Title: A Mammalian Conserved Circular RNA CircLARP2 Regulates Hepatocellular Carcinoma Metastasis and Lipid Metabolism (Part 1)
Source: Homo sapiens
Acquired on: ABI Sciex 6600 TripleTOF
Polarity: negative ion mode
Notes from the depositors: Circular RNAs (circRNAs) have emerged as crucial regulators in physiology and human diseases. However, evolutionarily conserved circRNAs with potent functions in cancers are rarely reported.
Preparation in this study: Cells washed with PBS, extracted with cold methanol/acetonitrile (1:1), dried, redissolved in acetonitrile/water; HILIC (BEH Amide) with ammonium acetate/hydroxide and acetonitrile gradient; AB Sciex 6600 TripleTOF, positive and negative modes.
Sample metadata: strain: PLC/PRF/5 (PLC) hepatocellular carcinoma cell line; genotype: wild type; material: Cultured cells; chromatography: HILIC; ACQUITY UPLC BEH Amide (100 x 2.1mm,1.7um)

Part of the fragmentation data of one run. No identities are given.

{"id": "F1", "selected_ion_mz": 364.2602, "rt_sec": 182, "peaks": [[110.068,75],[137.034,25],[150.027,25],[151.042,50],[153.057,25],[154.062,100],[180.064,25],[224.059,25],[227.208,50],[243.055,25],[253.082,25],[288.060,25],[297.075,50],[302.248,25],[313.063,25]]}

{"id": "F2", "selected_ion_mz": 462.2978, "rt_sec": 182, "peaks": [[78.959,39],[87.973,8],[110.068,8],[140.014,23],[140.974,8],[142.973,16],[144.970,8],[193.978,16],[195.976,23],[196.039,100],[246.977,8],[265.254,16],[283.239,8],[301.982,8],[364.257,8],[364.267,8],[375.109,8],[401.239,16],[427.026,8]]}

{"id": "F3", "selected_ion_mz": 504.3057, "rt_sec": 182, "peaks": [[162.021,3],[196.039,7],[214.042,3],[224.061,7],[224.082,3],[227.204,3],[242.077,3],[243.071,3],[255.235,100],[256.233,7],[279.228,56],[280.239,3],[281.232,3],[281.242,3],[283.255,17],[284.271,7],[307.228,3],[307.257,14],[344.090,3],[345.068,3],[345.091,3],[406.279,3],[462.281,7],[480.164,7],[480.290,7],[480.315,17],[504.304,7]]}

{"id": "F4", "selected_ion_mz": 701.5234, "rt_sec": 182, "peaks": [[78.958,48],[94.921,16],[168.039,32],[206.818,16],[224.067,16],[255.229,100],[282.256,16],[307.260,32],[335.305,48],[463.276,16],[480.302,65],[481.307,16],[482.303,16],[532.344,32],[699.281,16]]}

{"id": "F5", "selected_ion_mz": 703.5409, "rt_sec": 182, "peaks": [[78.961,7],[168.035,7],[208.848,2],[255.226,2],[375.237,2],[480.302,5],[480.315,5],[480.324,2],[668.348,2],[686.263,2],[701.345,2],[701.427,2],[701.523,39],[703.531,100]]}

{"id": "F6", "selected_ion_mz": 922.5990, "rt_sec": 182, "peaks": [[168.039,3],[701.501,7],[701.535,7],[701.561,3],[702.521,3],[703.389,3],[703.546,47],[703.572,13],[704.534,7],[704.549,3],[862.620,10],[868.590,3],[886.614,19],[904.531,10],[904.565,3],[919.681,3],[922.590,100]]}

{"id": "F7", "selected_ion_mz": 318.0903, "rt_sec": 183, "peaks": [[74.026,33],[84.046,33],[85.039,33],[111.061,33],[142.065,100],[155.049,33],[156.074,67],[171.094,33],[183.082,33],[197.079,67],[240.124,67],[272.115,33]]}

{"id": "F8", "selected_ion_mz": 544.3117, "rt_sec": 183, "peaks": [[168.039,30],[195.972,15],[255.224,76],[256.228,30],[256.237,15],[257.235,15],[267.228,30],[267.244,15],[268.235,15],[269.249,30],[307.252,30],[307.282,15],[335.287,30],[466.973,15],[480.284,30],[480.293,100],[480.318,60],[481.301,15],[482.294,15],[492.300,15],[492.341,30],[492.359,15],[494.322,45],[494.347,30],[494.376,45],[532.334,15],[544.319,15]]}

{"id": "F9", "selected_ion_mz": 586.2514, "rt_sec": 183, "peaks": [[92.925,20],[224.067,20],[267.230,20],[269.246,20],[309.285,60],[311.295,40],[329.233,20],[331.273,40],[480.302,20],[494.344,40],[524.276,40],[526.263,40],[526.308,40],[528.296,20],[534.323,40],[534.356,100],[536.368,80],[537.384,20],[586.255,60]]}

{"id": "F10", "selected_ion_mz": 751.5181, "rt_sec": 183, "peaks": [[92.926,6],[96.922,6],[152.882,6],[309.268,6],[311.288,6],[311.300,6],[331.247,6],[534.330,6],[534.359,17],[536.362,11],[701.531,100],[702.521,17]]}

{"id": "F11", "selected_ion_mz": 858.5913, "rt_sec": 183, "peaks": [[179.057,20],[255.226,20],[554.257,20],[699.508,40],[701.464,20],[701.505,100],[702.525,60],[751.425,20],[771.482,20],[822.433,20]]}

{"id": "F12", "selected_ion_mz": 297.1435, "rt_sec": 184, "peaks": [[67.028,16],[92.025,31],[119.034,100],[144.030,16],[162.042,16],[165.040,16],[224.945,8]]}

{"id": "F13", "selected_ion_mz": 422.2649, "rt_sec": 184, "peaks": [[78.958,15],[152.988,7],[196.035,22],[207.045,7],[422.260,100],[422.271,36]]}

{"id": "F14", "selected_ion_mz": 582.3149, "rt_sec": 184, "peaks": [[78.958,15],[140.011,7],[177.163,7],[196.038,15],[214.050,7],[255.240,22],[283.237,37],[283.270,29],[285.257,15],[305.246,22],[307.267,22],[327.222,100],[328.221,15],[328.231,15],[329.250,29],[357.275,29],[385.196,15],[386.190,15],[437.258,15],[480.293,15],[480.305,22],[504.307,22],[508.329,29],[524.267,68],[525.284,29],[530.326,22],[532.325,51],[554.320,22]]}

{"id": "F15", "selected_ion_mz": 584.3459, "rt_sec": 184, "peaks": [[203.179,6],[214.044,6],[224.072,13],[229.191,6],[283.241,26],[283.267,13],[284.233,6],[285.253,6],[305.239,6],[305.253,6],[307.267,19],[309.278,65],[309.300,6],[327.222,46],[328.234,13],[329.245,51],[330.251,13],[387.184,26],[387.204,13],[480.309,13],[508.338,19],[524.279,51],[525.264,19],[526.286,26],[532.334,19],[534.346,100],[535.354,13],[582.231,13]]}

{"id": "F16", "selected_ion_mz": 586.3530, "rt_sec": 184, "peaks": [[92.926,32],[214.040,11],[224.065,11],[303.224,11],[307.262,11],[309.283,96],[310.282,21],[310.294,11],[311.278,21],[311.298,11],[327.222,21],[328.234,11],[329.238,21],[330.251,21],[331.250,11],[331.270,11],[524.276,32],[526.266,11],[526.289,21],[528.299,21],[532.337,11],[534.362,100],[535.337,11],[536.378,43],[584.209,21],[584.229,11]]}

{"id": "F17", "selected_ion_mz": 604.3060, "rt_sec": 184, "peaks": [[70.948,4],[108.910,7],[224.063,7],[283.237,7],[305.246,4],[327.232,21],[328.219,4],[329.230,7],[329.250,14],[528.315,7],[530.307,4],[530.326,4],[534.346,4],[552.310,92],[553.312,7],[553.335,4],[554.323,100],[555.333,4],[602.279,4]]}

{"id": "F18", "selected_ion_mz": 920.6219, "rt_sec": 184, "peaks": [[858.597,3],[860.603,23],[896.579,100],[897.568,8],[897.627,3]]}

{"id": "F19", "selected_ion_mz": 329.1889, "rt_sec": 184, "peaks": [[41.998,67],[72.941,33],[87.969,33],[89.970,33],[123.054,33],[134.034,33],[135.044,67],[137.034,33],[140.970,33],[147.040,33],[162.060,100],[163.056,33],[164.061,33],[174.046,33],[175.052,33],[176.067,67],[177.069,67],[180.062,33],[192.065,67],[193.065,33],[223.084,33],[232.928,33],[266.120,100],[267.125,67],[284.129,33]]}

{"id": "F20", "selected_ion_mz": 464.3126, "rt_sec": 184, "peaks": [[78.959,33],[121.999,3],[140.011,53],[140.972,3],[153.000,4],[166.019,3],[195.978,4],[196.038,100],[197.049,3],[198.038,3],[239.241,8],[265.261,3],[267.235,4],[267.272,27],[375.221,4],[403.248,9],[436.280,67],[437.272,4]]}

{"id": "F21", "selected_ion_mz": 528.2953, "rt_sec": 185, "peaks": [[152.993,4],[196.037,8],[214.046,4],[224.070,16],[227.202,8],[251.197,4],[253.214,100],[254.213,8],[254.228,8],[255.233,12],[259.238,4],[283.263,8],[303.231,87],[304.230,12],[304.245,4],[305.251,56],[306.248,4],[309.312,4],[329.250,8],[330.248,8],[331.265,63],[332.251,4],[452.264,4],[452.299,4],[478.284,63],[479.299,8],[480.299,8],[502.286,8]]}

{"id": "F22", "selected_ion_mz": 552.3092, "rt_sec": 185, "peaks": [[59.013,13],[78.954,13],[196.035,13],[205.201,13],[214.052,13],[224.057,13],[224.078,27],[229.193,13],[242.079,27],[253.214,87],[255.228,13],[277.192,13],[281.230,13],[283.239,40],[303.234,82],[305.241,13],[311.258,13],[327.227,86],[329.233,13],[331.270,67],[355.262,27],[355.985,13],[436.271,13],[452.293,13],[478.297,100],[494.366,13],[528.299,40]]}

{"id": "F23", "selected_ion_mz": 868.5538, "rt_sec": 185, "peaks": [[224.059,1],[253.212,1],[281.235,1],[281.261,1],[283.239,2],[303.234,1],[311.260,1],[327.229,2],[355.257,1],[465.444,1],[478.284,2],[502.286,1],[508.459,1],[552.301,2],[552.344,1],[552.377,1],[670.500,1],[832.574,15],[832.643,2],[833.548,2],[833.572,3],[833.592,2],[865.826,1],[868.557,100]]}

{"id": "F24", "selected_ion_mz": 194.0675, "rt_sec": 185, "peaks": [[43.002,50],[79.956,50],[107.035,50],[115.026,50],[133.016,50],[150.047,100],[156.846,50],[158.839,50],[179.049,50]]}

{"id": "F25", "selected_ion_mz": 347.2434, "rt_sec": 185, "peaks": [[130.089,100],[284.911,33],[310.993,33],[328.934,67],[329.233,67],[347.246,33]]}

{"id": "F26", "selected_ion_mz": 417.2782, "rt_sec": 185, "peaks": [[59.012,50],[201.105,50],[230.064,50],[281.249,50],[287.049,100],[347.246,50]]}

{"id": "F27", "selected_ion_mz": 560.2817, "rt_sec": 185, "peaks": [[78.961,3],[121.101,3],[151.144,3],[196.036,10],[196.048,7],[214.046,10],[229.186,7],[242.079,7],[282.249,10],[283.239,66],[283.260,45],[284.273,7],[285.267,7],[303.229,16],[305.243,10],[327.227,100],[328.242,10],[363.324,7],[462.305,13],[500.267,16],[500.298,7],[502.289,10],[508.335,84],[509.343,7],[510.339,10],[510.358,7],[524.250,7],[524.266,16]]}

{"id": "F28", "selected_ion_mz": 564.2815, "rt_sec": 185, "peaks": [[188.061,12],[281.246,50],[282.244,12],[283.227,12],[283.241,25],[283.265,68],[283.279,25],[284.266,12],[285.267,12],[303.224,37],[305.241,25],[307.255,12],[309.283,25],[323.023,12],[327.216,37],[363.177,12],[363.321,12],[367.353,12],[500.257,12],[506.316,62],[506.338,62],[507.315,12],[508.294,12],[508.348,100],[510.342,25],[524.279,25],[560.224,37],[564.279,37]]}

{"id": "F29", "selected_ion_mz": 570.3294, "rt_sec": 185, "peaks": [[281.249,25],[281.263,50],[283.260,25],[295.256,50],[303.229,25],[496.233,25],[506.303,25],[508.329,75],[508.357,25],[520.339,100],[535.077,25],[552.102,25],[560.221,25],[564.279,50]]}

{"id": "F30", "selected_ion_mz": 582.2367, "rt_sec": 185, "peaks": [[92.924,4],[152.995,4],[191.186,4],[224.076,8],[281.242,4],[282.239,4],[283.244,27],[283.253,23],[283.281,8],[301.221,4],[303.224,13],[305.251,8],[307.240,4],[307.262,8],[307.275,8],[327.232,100],[328.234,8],[328.244,8],[385.171,8],[385.188,8],[437.243,4],[437.266,13],[470.230,4],[508.319,17],[524.273,84],[528.299,8],[530.326,13],[532.334,13]]}

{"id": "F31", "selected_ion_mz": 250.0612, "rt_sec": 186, "peaks": [[82.042,100],[234.120,100],[235.114,100]]}

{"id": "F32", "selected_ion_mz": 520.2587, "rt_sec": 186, "peaks": [[224.072,3],[281.249,100],[282.251,3],[309.283,3],[462.302,15],[506.322,16]]}

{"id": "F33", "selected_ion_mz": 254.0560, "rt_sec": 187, "peaks": [[110.027,100],[197.963,100],[198.957,100]]}

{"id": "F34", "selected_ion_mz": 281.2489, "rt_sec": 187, "peaks": [[41.998,50],[42.997,50],[76.973,50],[95.016,50],[99.004,50],[134.971,50],[134.977,100],[167.118,100],[220.894,50],[224.947,100],[236.072,50]]}

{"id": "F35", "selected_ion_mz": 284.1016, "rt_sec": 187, "peaks": [[92.924,100],[134.973,100],[162.048,100],[226.082,100]]}

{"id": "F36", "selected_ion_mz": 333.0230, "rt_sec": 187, "peaks": [[80.963,25],[92.047,25],[111.048,25],[128.033,50],[142.062,25],[147.030,25],[156.072,25],[165.045,50],[167.062,25],[171.080,25],[197.073,25],[214.908,25],[215.059,25],[227.072,50],[231.068,50],[235.030,25],[240.913,25],[245.083,50],[258.914,100],[258.934,25],[260.926,75],[272.096,25],[297.084,25]]}

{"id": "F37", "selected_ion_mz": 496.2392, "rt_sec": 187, "peaks": [[78.959,3],[117.030,3],[165.029,3],[196.040,14],[198.038,3],[239.241,3],[271.265,3],[435.174,3],[436.282,100],[437.275,7],[438.289,10],[460.196,3],[496.245,3]]}

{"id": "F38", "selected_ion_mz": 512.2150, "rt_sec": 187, "peaks": [[196.040,22],[243.084,11],[255.230,34],[292.082,11],[436.285,100],[438.275,11],[452.275,11],[496.204,11],[496.236,11]]}

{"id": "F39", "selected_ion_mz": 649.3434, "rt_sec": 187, "peaks": [[128.892,16],[204.065,16],[281.246,64],[303.241,16],[409.082,16],[500.005,16],[506.287,16],[506.319,100],[506.356,16],[507.312,16],[526.318,16],[580.177,16],[580.373,16],[580.404,16],[592.193,16]]}

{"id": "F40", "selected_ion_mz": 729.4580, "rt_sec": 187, "peaks": [[92.930,50],[150.885,25],[208.842,25],[408.971,25],[506.309,25],[506.328,25],[649.348,75],[649.384,50],[650.358,25],[677.500,25],[712.237,50],[729.466,100]]}

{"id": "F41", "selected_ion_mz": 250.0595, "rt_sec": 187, "peaks": [[79.960,100],[82.037,100],[130.091,100]]}

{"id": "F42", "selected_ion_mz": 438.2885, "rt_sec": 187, "peaks": [[78.961,11],[140.014,8],[153.000,3],[196.035,25],[197.043,4],[198.042,3],[239.230,22],[375.218,6],[436.277,100]]}

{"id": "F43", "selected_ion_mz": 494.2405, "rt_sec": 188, "peaks": [[78.962,3],[140.013,2],[168.044,2],[196.039,6],[214.044,2],[253.221,9],[269.253,11],[281.242,100],[282.247,5],[375.221,5],[436.280,79],[437.281,3],[438.290,2],[478.281,6]]}

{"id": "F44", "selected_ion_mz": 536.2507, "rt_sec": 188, "peaks": [[196.029,3],[214.046,3],[224.072,10],[227.204,7],[228.211,3],[279.228,13],[281.249,100],[282.258,7],[307.265,10],[339.197,7],[339.300,3],[339.326,7],[436.265,3],[436.286,3],[478.294,63],[478.324,3],[479.302,7],[536.245,16]]}

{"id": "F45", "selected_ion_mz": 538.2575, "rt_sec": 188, "peaks": [[196.039,23],[224.070,8],[253.971,8],[255.229,15],[279.233,23],[281.247,100],[283.255,23],[339.202,15],[339.212,8],[339.295,8],[339.318,8],[462.296,8],[475.189,8],[478.288,89],[478.331,8],[479.296,8],[480.306,66],[536.242,23],[536.255,8],[536.365,8]]}

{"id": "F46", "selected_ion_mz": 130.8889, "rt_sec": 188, "peaks": [[130.897,100]]}

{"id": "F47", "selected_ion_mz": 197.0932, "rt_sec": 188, "peaks": [[111.033,100],[116.067,100]]}

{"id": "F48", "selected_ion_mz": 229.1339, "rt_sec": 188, "peaks": [[47.000,100],[59.016,100],[82.014,100],[91.053,100],[91.063,100],[115.038,100],[128.028,100]]}

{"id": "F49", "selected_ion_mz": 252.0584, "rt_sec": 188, "peaks": [[41.998,40],[42.998,20],[79.954,20],[81.033,40],[83.050,20],[88.036,20],[179.946,20],[197.957,100],[233.158,60]]}

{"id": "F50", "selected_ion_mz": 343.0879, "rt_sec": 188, "peaks": [[91.057,32],[98.024,32],[137.072,16],[158.059,16],[159.097,16],[189.103,32],[229.137,100],[233.094,32],[307.115,16]]}

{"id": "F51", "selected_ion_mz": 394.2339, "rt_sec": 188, "peaks": [[78.963,100],[175.041,33],[176.056,33],[186.055,33],[196.031,33],[196.042,100],[197.116,33],[203.081,33]]}
